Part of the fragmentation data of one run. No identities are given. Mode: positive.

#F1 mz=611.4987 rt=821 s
mz:263.158 ab:64
mz:263.182 ab:25
mz:325.227 ab:24
mz:330.250 ab:61
mz:471.376 ab:23
mz:511.405 ab:44
mz:537.467 ab:19
mz:608.417 ab:23
mz:608.480 ab:31
mz:608.752 ab:23
mz:609.397 ab:28
mz:609.482 ab:602
mz:611.496 ab:1000

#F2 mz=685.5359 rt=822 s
mz:101.074 ab:21
mz:132.054 ab:13
mz:191.187 ab:11
mz:263.164 ab:30
mz:302.209 ab:10
mz:326.784 ab:10
mz:358.239 ab:11
mz:377.261 ab:10
mz:445.362 ab:33
mz:446.357 ab:10
mz:446.391 ab:13
mz:549.484 ab:11
mz:585.437 ab:23
mz:586.459 ab:14
mz:609.488 ab:15
mz:628.430 ab:11
mz:629.427 ab:19
mz:653.520 ab:11
mz:677.177 ab:14
mz:682.544 ab:31
mz:683.531 ab:143
mz:685.535 ab:1000

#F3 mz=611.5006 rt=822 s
mz:83.088 ab:41
mz:176.078 ab:23
mz:247.758 ab:28
mz:263.162 ab:52
mz:264.241 ab:23
mz:302.223 ab:76
mz:330.250 ab:124
mz:331.251 ab:23
mz:356.106 ab:23
mz:469.336 ab:23
mz:471.382 ab:37
mz:511.411 ab:26
mz:512.362 ab:32
mz:573.521 ab:23
mz:608.420 ab:96
mz:608.734 ab:26
mz:609.365 ab:45
mz:609.486 ab:750
mz:611.497 ab:1000

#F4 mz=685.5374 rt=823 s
mz:101.070 ab:22
mz:133.102 ab:17
mz:195.192 ab:10
mz:223.130 ab:10
mz:223.991 ab:12
mz:263.156 ab:17
mz:305.164 ab:10
mz:337.247 ab:10
mz:363.227 ab:18
mz:375.284 ab:12
mz:377.257 ab:10
mz:405.302 ab:13
mz:445.362 ab:29
mz:585.450 ab:16
mz:586.454 ab:19
mz:611.494 ab:19
mz:631.482 ab:12
mz:636.508 ab:11
mz:682.211 ab:14
mz:682.546 ab:22
mz:683.525 ab:170
mz:685.534 ab:1000

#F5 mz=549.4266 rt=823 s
mz:108.090 ab:57
mz:110.030 ab:55
mz:142.940 ab:97
mz:242.164 ab:224
mz:243.167 ab:114
mz:260.176 ab:110
mz:273.184 ab:62
mz:329.193 ab:62
mz:329.248 ab:826
mz:330.253 ab:1000
mz:331.258 ab:536
mz:332.261 ab:103
mz:362.252 ab:68
mz:371.107 ab:62
mz:491.351 ab:77
mz:493.360 ab:330
mz:494.360 ab:163
mz:495.374 ab:92
mz:511.281 ab:81
mz:512.284 ab:79
mz:528.487 ab:92
mz:549.422 ab:446

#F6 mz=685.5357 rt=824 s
mz:97.077 ab:12
mz:101.071 ab:11
mz:263.164 ab:28
mz:264.167 ab:16
mz:294.167 ab:10
mz:375.245 ab:14
mz:378.262 ab:14
mz:380.253 ab:11
mz:402.344 ab:10
mz:445.362 ab:24
mz:459.527 ab:15
mz:549.498 ab:17
mz:574.408 ab:10
mz:585.229 ab:10
mz:586.436 ab:11
mz:611.369 ab:10
mz:629.103 ab:10
mz:631.481 ab:10
mz:666.773 ab:10
mz:681.544 ab:10
mz:683.517 ab:131
mz:685.536 ab:1000

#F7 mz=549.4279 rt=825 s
mz:81.068 ab:62
mz:142.937 ab:106
mz:181.126 ab:87
mz:216.928 ab:87
mz:226.946 ab:67
mz:242.166 ab:394
mz:244.181 ab:59
mz:297.182 ab:67
mz:329.243 ab:532
mz:330.252 ab:1000
mz:331.256 ab:342
mz:332.266 ab:121
mz:399.199 ab:62
mz:493.368 ab:243
mz:494.388 ab:102
mz:497.478 ab:64
mz:505.496 ab:79
mz:512.310 ab:62
mz:512.965 ab:62
mz:529.511 ab:84
mz:546.485 ab:94
mz:549.420 ab:319

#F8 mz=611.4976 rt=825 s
mz:111.117 ab:29
mz:239.212 ab:30
mz:263.159 ab:34
mz:325.206 ab:31
mz:330.253 ab:48
mz:331.277 ab:52
mz:471.382 ab:29
mz:608.420 ab:29
mz:608.432 ab:28
mz:608.476 ab:57
mz:609.322 ab:46
mz:609.408 ab:50
mz:609.483 ab:917
mz:611.499 ab:1000

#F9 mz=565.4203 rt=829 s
mz:90.979 ab:58
mz:173.094 ab:85
mz:219.160 ab:52
mz:223.169 ab:58
mz:255.211 ab:50
mz:258.165 ab:72
mz:277.171 ab:50
mz:282.283 ab:122
mz:310.315 ab:72
mz:321.279 ab:50
mz:332.264 ab:52
mz:485.476 ab:56
mz:509.354 ab:79
mz:516.462 ab:52
mz:528.489 ab:75
mz:562.131 ab:52
mz:562.385 ab:66
mz:562.503 ab:182
mz:563.366 ab:72
mz:563.435 ab:153
mz:563.518 ab:68
mz:565.423 ab:1000

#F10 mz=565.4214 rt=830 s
mz:143.109 ab:51
mz:147.122 ab:73
mz:158.961 ab:47
mz:164.921 ab:47
mz:173.094 ab:69
mz:199.178 ab:94
mz:300.297 ab:94
mz:301.287 ab:59
mz:310.300 ab:51
mz:332.264 ab:51
mz:407.064 ab:49
mz:496.327 ab:63
mz:503.448 ab:51
mz:510.382 ab:65
mz:514.401 ab:65
mz:539.122 ab:65
mz:545.349 ab:67
mz:552.372 ab:55
mz:562.477 ab:100
mz:563.331 ab:92
mz:563.442 ab:220
mz:565.420 ab:1000

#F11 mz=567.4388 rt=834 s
mz:125.053 ab:39
mz:158.965 ab:50
mz:173.092 ab:137
mz:191.105 ab:58
mz:211.032 ab:41
mz:235.165 ab:36
mz:257.158 ab:39
mz:258.160 ab:108
mz:264.265 ab:110
mz:265.265 ab:66
mz:282.274 ab:57
mz:300.290 ab:38
mz:310.313 ab:38
mz:332.273 ab:107
mz:352.809 ab:38
mz:509.355 ab:74
mz:546.527 ab:91
mz:564.433 ab:80
mz:564.629 ab:80
mz:564.882 ab:83
mz:565.424 ab:399
mz:567.442 ab:1000

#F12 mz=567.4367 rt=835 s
mz:154.996 ab:75
mz:173.094 ab:353
mz:174.095 ab:107
mz:192.112 ab:64
mz:193.161 ab:59
mz:226.948 ab:59
mz:233.153 ab:61
mz:251.303 ab:66
mz:258.160 ab:463
mz:281.308 ab:96
mz:282.263 ab:92
mz:332.295 ab:75
mz:347.407 ab:66
mz:359.359 ab:59
mz:495.406 ab:64
mz:503.475 ab:70
mz:519.745 ab:59
mz:551.524 ab:61
mz:564.388 ab:103
mz:564.621 ab:88
mz:565.423 ab:581
mz:567.439 ab:1000

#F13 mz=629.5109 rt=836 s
mz:103.982 ab:76
mz:108.087 ab:121
mz:109.103 ab:79
mz:169.124 ab:39
mz:169.849 ab:49
mz:267.129 ab:72
mz:268.140 ab:51
mz:281.139 ab:42
mz:307.258 ab:39
mz:324.208 ab:83
mz:335.312 ab:43
mz:363.292 ab:54
mz:507.508 ab:55
mz:517.427 ab:45
mz:546.006 ab:43
mz:561.383 ab:38
mz:615.526 ab:47
mz:616.538 ab:51
mz:626.474 ab:41
mz:626.505 ab:49
mz:627.496 ab:789
mz:629.508 ab:1000

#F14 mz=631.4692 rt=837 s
mz:158.963 ab:48
mz:228.113 ab:50
mz:267.126 ab:63
mz:281.153 ab:46
mz:285.017 ab:48
mz:291.220 ab:50
mz:313.193 ab:48
mz:324.207 ab:129
mz:326.208 ab:59
mz:347.259 ab:46
mz:396.934 ab:46
mz:415.301 ab:51
mz:454.403 ab:52
mz:517.435 ab:52
mz:560.505 ab:93
mz:563.441 ab:62
mz:628.066 ab:86
mz:628.502 ab:378
mz:628.762 ab:63
mz:629.450 ab:142
mz:629.511 ab:1000
mz:631.467 ab:988

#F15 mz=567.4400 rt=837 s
mz:90.979 ab:30
mz:164.921 ab:45
mz:173.092 ab:67
mz:180.118 ab:31
mz:189.168 ab:63
mz:191.102 ab:35
mz:258.154 ab:191
mz:261.075 ab:32
mz:264.271 ab:35
mz:265.274 ab:29
mz:281.304 ab:29
mz:282.280 ab:60
mz:309.335 ab:31
mz:332.261 ab:46
mz:338.005 ab:36
mz:497.049 ab:35
mz:509.334 ab:34
mz:546.529 ab:48
mz:564.446 ab:72
mz:565.423 ab:248
mz:565.575 ab:37
mz:567.443 ab:1000

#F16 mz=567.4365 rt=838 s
mz:121.107 ab:79
mz:173.099 ab:145
mz:174.097 ab:119
mz:226.951 ab:108
mz:243.141 ab:74
mz:255.132 ab:85
mz:258.163 ab:230
mz:259.170 ab:69
mz:264.271 ab:164
mz:306.233 ab:71
mz:338.228 ab:85
mz:507.333 ab:69
mz:526.442 ab:71
mz:546.520 ab:206
mz:547.530 ab:79
mz:553.508 ab:77
mz:564.295 ab:122
mz:564.435 ab:151
mz:564.636 ab:111
mz:564.885 ab:82
mz:565.407 ab:281
mz:567.440 ab:1000

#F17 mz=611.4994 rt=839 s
mz:195.114 ab:25
mz:201.090 ab:71
mz:249.025 ab:38
mz:263.160 ab:30
mz:302.212 ab:42
mz:303.186 ab:30
mz:333.288 ab:29
mz:371.239 ab:25
mz:376.337 ab:30
mz:415.274 ab:29
mz:457.366 ab:25
mz:511.412 ab:47
mz:520.570 ab:38
mz:607.950 ab:38
mz:608.158 ab:40
mz:608.425 ab:77
mz:608.474 ab:89
mz:608.651 ab:57
mz:608.929 ab:32
mz:609.430 ab:64
mz:609.482 ab:686
mz:611.500 ab:1000

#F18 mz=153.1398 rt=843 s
mz:125.105 ab:96
mz:137.093 ab:55
mz:153.139 ab:1000

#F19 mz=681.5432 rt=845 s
mz:104.070 ab:56
mz:137.014 ab:52
mz:149.127 ab:47
mz:175.082 ab:48
mz:194.129 ab:61
mz:261.197 ab:58
mz:275.190 ab:55
mz:303.195 ab:55
mz:348.256 ab:52
mz:452.693 ab:58
mz:485.398 ab:47
mz:611.496 ab:61
mz:613.523 ab:89
mz:614.502 ab:58
mz:665.944 ab:48
mz:677.554 ab:45
mz:678.449 ab:56
mz:678.521 ab:92
mz:678.589 ab:85
mz:679.453 ab:60
mz:679.530 ab:510
mz:681.543 ab:1000

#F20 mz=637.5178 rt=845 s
mz:95.084 ab:19
mz:163.066 ab:19
mz:166.173 ab:21
mz:293.192 ab:17
mz:305.878 ab:17
mz:330.218 ab:23
mz:330.252 ab:64
mz:442.448 ab:17
mz:469.251 ab:16
mz:501.474 ab:34
mz:529.478 ab:16
mz:551.376 ab:16
mz:554.375 ab:18
mz:622.664 ab:17
mz:634.157 ab:26
mz:634.411 ab:36
mz:634.490 ab:213
mz:634.670 ab:41
mz:635.148 ab:18
mz:635.513 ab:262
mz:635.923 ab:29
mz:637.518 ab:1000

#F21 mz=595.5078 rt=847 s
mz:90.978 ab:47
mz:109.099 ab:38
mz:142.941 ab:29
mz:247.254 ab:85
mz:258.163 ab:31
mz:259.236 ab:29
mz:294.929 ab:31
mz:301.221 ab:28
mz:320.863 ab:25
mz:330.262 ab:46
mz:404.373 ab:32
mz:430.891 ab:24
mz:437.191 ab:24
mz:459.375 ab:29
mz:511.293 ab:102
mz:528.499 ab:26
mz:536.442 ab:26
mz:575.522 ab:25
mz:593.176 ab:36
mz:593.441 ab:54
mz:593.503 ab:52
mz:595.508 ab:1000

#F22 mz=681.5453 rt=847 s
mz:83.088 ab:52
mz:124.084 ab:79
mz:137.062 ab:54
mz:180.113 ab:52
mz:194.136 ab:56
mz:238.008 ab:56
mz:246.244 ab:67
mz:249.152 ab:107
mz:261.179 ab:50
mz:289.178 ab:87
mz:307.272 ab:73
mz:315.267 ab:50
mz:347.247 ab:52
mz:372.266 ab:107
mz:375.300 ab:54
mz:544.505 ab:65
mz:613.513 ab:107
mz:614.527 ab:65
mz:678.495 ab:56
mz:678.594 ab:101
mz:679.527 ab:1000
mz:681.538 ab:992

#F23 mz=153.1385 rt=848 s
mz:135.094 ab:110
mz:153.140 ab:1000

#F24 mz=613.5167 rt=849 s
mz:137.135 ab:21
mz:175.041 ab:21
mz:199.153 ab:25
mz:221.155 ab:24
mz:223.131 ab:123
mz:224.132 ab:27
mz:248.167 ab:23
mz:267.180 ab:33
mz:312.017 ab:24
mz:331.258 ab:23
mz:351.264 ab:21
mz:397.345 ab:26
mz:400.810 ab:23
mz:417.371 ab:21
mz:471.347 ab:41
mz:471.377 ab:40
mz:554.362 ab:45
mz:578.882 ab:27
mz:610.488 ab:133
mz:611.416 ab:65
mz:611.498 ab:588
mz:613.513 ab:1000

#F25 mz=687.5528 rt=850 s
mz:101.071 ab:37
mz:150.139 ab:26
mz:251.162 ab:30
mz:263.153 ab:50
mz:331.265 ab:37
mz:357.297 ab:32
mz:373.136 ab:35
mz:447.382 ab:32
mz:450.285 ab:28
mz:604.979 ab:34
mz:634.491 ab:36
mz:667.022 ab:33
mz:667.454 ab:223
mz:667.753 ab:45
mz:667.791 ab:170
mz:668.117 ab:95
mz:668.459 ab:76
mz:668.722 ab:26
mz:684.536 ab:42
mz:685.412 ab:24
mz:685.543 ab:666
mz:687.553 ab:1000

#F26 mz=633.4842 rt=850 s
mz:93.053 ab:41
mz:135.116 ab:42
mz:149.136 ab:65
mz:227.186 ab:49
mz:253.843 ab:42
mz:309.284 ab:59
mz:328.241 ab:147
mz:329.247 ab:42
mz:330.257 ab:131
mz:380.249 ab:46
mz:401.753 ab:45
mz:510.546 ab:46
mz:521.434 ab:44
mz:525.357 ab:42
mz:545.357 ab:42
mz:553.516 ab:46
mz:630.430 ab:55
mz:630.514 ab:312
mz:631.419 ab:59
mz:631.461 ab:170
mz:631.532 ab:721
mz:633.486 ab:1000

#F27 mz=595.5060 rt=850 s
mz:219.034 ab:36
mz:219.207 ab:32
mz:242.856 ab:48
mz:310.294 ab:45
mz:359.048 ab:35
mz:414.397 ab:33
mz:420.385 ab:26
mz:497.438 ab:25
mz:511.444 ab:40
mz:513.512 ab:25
mz:521.474 ab:36
mz:529.126 ab:30
mz:529.518 ab:48
mz:546.445 ab:43
mz:547.495 ab:35
mz:557.525 ab:23
mz:579.468 ab:33
mz:591.523 ab:32
mz:592.485 ab:61
mz:593.433 ab:58
mz:593.485 ab:194
mz:595.509 ab:1000

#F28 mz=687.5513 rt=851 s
mz:263.164 ab:47
mz:388.295 ab:23
mz:667.455 ab:221
mz:667.789 ab:146
mz:668.121 ab:191
mz:668.465 ab:21
mz:684.509 ab:27
mz:684.539 ab:23
mz:684.581 ab:37
mz:685.180 ab:23
mz:685.222 ab:23
mz:685.427 ab:34
mz:685.539 ab:673
mz:687.552 ab:1000

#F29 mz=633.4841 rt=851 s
mz:90.975 ab:70
mz:158.023 ab:38
mz:225.101 ab:39
mz:226.950 ab:57
mz:227.091 ab:40
mz:267.140 ab:47
mz:294.952 ab:39
mz:326.226 ab:42
mz:328.238 ab:106
mz:330.252 ab:107
mz:404.264 ab:35
mz:427.293 ab:50
mz:493.358 ab:40
mz:563.441 ab:38
mz:565.444 ab:62
mz:630.367 ab:40
mz:630.512 ab:172
mz:631.408 ab:40
mz:631.462 ab:150
mz:631.527 ab:840
mz:631.751 ab:39
mz:633.486 ab:1000

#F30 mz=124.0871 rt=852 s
mz:123.091 ab:136
mz:123.964 ab:29
mz:124.040 ab:55
mz:124.087 ab:1000

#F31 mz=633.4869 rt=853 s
mz:123.123 ab:30
mz:205.765 ab:28
mz:223.132 ab:63
mz:226.953 ab:42
mz:241.117 ab:37
mz:274.164 ab:29
mz:285.771 ab:32
mz:324.203 ab:30
mz:325.225 ab:47
mz:328.232 ab:54
mz:329.265 ab:28
mz:383.271 ab:46
mz:493.543 ab:39
mz:565.449 ab:62
mz:565.731 ab:31
mz:567.474 ab:31
mz:615.538 ab:44
mz:621.269 ab:32
mz:630.521 ab:146
mz:631.462 ab:119
mz:631.525 ab:741
mz:633.490 ab:1000

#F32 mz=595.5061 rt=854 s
mz:82.944 ab:22
mz:209.156 ab:43
mz:257.219 ab:38
mz:288.209 ab:28
mz:351.228 ab:34
mz:358.938 ab:27
mz:416.276 ab:32
mz:428.293 ab:24
mz:430.914 ab:34
mz:461.451 ab:29
mz:481.263 ab:36
mz:511.278 ab:25
mz:525.353 ab:27
mz:538.393 ab:27
mz:574.527 ab:25
mz:576.544 ab:32
mz:592.478 ab:120
mz:593.173 ab:27
mz:593.394 ab:27
mz:593.505 ab:74
mz:593.713 ab:28
mz:595.504 ab:1000

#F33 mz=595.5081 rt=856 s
mz:135.118 ab:27
mz:142.941 ab:25
mz:157.130 ab:50
mz:226.877 ab:20
mz:226.948 ab:37
mz:358.323 ab:31
mz:388.850 ab:17
mz:400.799 ab:24
mz:412.774 ab:24
mz:426.685 ab:26
mz:430.914 ab:21
mz:457.098 ab:45
mz:483.481 ab:24
mz:575.516 ab:33
mz:576.540 ab:21
mz:585.405 ab:20
mz:592.470 ab:138
mz:592.544 ab:23
mz:593.411 ab:39
mz:593.719 ab:26
mz:593.868 ab:19
mz:595.507 ab:1000

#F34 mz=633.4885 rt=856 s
mz:109.099 ab:43
mz:137.131 ab:40
mz:149.131 ab:32
mz:163.001 ab:51
mz:184.108 ab:35
mz:226.952 ab:112
mz:228.112 ab:32
mz:241.112 ab:34
mz:330.257 ab:47
mz:348.264 ab:32
mz:436.096 ab:33
mz:438.284 ab:37
mz:445.280 ab:35
mz:525.365 ab:43
mz:565.462 ab:53
mz:603.407 ab:54
mz:615.540 ab:46
mz:630.517 ab:311
mz:630.579 ab:34
mz:631.438 ab:78
mz:631.528 ab:804
mz:633.487 ab:1000

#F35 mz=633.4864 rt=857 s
mz:122.107 ab:32
mz:151.115 ab:28
mz:226.951 ab:37
mz:227.957 ab:27
mz:241.117 ab:43
mz:267.130 ab:51
mz:307.710 ab:41
mz:325.210 ab:36
mz:326.221 ab:32
mz:331.281 ab:37
mz:357.927 ab:32
mz:435.380 ab:28
mz:467.818 ab:28
mz:474.328 ab:40
mz:494.042 ab:28
mz:591.746 ab:30
mz:603.401 ab:38
mz:629.734 ab:31
mz:630.526 ab:166
mz:631.466 ab:68
mz:631.525 ab:455
mz:633.485 ab:1000

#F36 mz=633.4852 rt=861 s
mz:101.069 ab:37
mz:159.042 ab:29
mz:214.097 ab:30
mz:226.952 ab:63
mz:241.123 ab:28
mz:267.131 ab:121
mz:267.186 ab:28
mz:324.209 ab:85
mz:326.226 ab:39
mz:331.263 ab:36
mz:380.258 ab:37
mz:390.257 ab:29
mz:496.831 ab:29
mz:548.437 ab:29
mz:562.526 ab:35
mz:565.466 ab:82
mz:603.802 ab:37
mz:630.514 ab:81
mz:631.430 ab:45
mz:631.470 ab:55
mz:631.522 ab:471
mz:633.485 ab:1000

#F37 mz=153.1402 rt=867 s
mz:134.055 ab:68
mz:153.139 ab:1000

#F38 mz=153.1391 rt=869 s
mz:138.632 ab:40
mz:153.140 ab:1000

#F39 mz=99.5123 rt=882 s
mz:78.996 ab:62
mz:79.997 ab:31
mz:88.005 ab:338
mz:97.010 ab:1000
mz:98.008 ab:78

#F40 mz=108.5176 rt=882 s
mz:85.944 ab:141
mz:87.007 ab:439
mz:88.003 ab:198
mz:89.003 ab:132
mz:94.944 ab:99
mz:95.012 ab:160
mz:96.013 ab:401
mz:97.007 ab:486
mz:98.014 ab:1000
mz:106.046 ab:170

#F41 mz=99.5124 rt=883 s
mz:74.939 ab:52
mz:87.006 ab:41
mz:88.004 ab:425
mz:93.004 ab:33
mz:96.009 ab:73
mz:97.009 ab:1000
mz:98.007 ab:137

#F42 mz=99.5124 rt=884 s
mz:79.000 ab:103
mz:87.004 ab:380
mz:88.005 ab:423
mz:89.001 ab:31
mz:92.946 ab:35
mz:96.009 ab:476
mz:97.010 ab:1000
mz:98.005 ab:80

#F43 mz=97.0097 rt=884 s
mz:87.005 ab:1000
mz:95.014 ab:560

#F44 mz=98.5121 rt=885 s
mz:77.999 ab:59
mz:86.007 ab:79
mz:87.004 ab:901
mz:90.947 ab:68
mz:95.012 ab:141
mz:96.009 ab:1000
mz:97.010 ab:158

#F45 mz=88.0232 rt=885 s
mz:77.999 ab:562
mz:86.006 ab:1000

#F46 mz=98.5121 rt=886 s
mz:77.999 ab:73
mz:86.007 ab:71
mz:87.004 ab:1000
mz:88.004 ab:37
mz:90.948 ab:33
mz:95.014 ab:66
mz:96.009 ab:927
mz:97.011 ab:51

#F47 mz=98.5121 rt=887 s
mz:77.999 ab:83
mz:86.006 ab:99
mz:87.004 ab:1000
mz:90.948 ab:46
mz:95.010 ab:37
mz:96.010 ab:775

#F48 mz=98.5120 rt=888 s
mz:77.999 ab:60
mz:86.007 ab:95
mz:87.004 ab:1000
mz:90.946 ab:77
mz:95.012 ab:65
mz:96.009 ab:879
mz:97.009 ab:44

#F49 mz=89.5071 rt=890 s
mz:77.998 ab:71
mz:86.006 ab:115
mz:87.004 ab:1000

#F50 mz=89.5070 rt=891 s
mz:77.998 ab:56
mz:86.006 ab:83
mz:87.004 ab:1000

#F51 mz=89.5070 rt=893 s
mz:77.999 ab:80
mz:86.007 ab:114
mz:87.004 ab:1000

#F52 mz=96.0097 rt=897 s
mz:77.999 ab:89
mz:81.940 ab:36
mz:85.007 ab:39
mz:86.007 ab:248
mz:87.005 ab:1000
mz:90.002 ab:38
mz:90.949 ab:78
mz:92.001 ab:54
mz:93.019 ab:33
mz:96.010 ab:546

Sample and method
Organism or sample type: Mus musculus
Instrument: maXis
Preparation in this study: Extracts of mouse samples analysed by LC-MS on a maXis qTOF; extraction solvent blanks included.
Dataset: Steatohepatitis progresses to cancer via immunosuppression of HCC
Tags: HCC, NAFLD, NASH
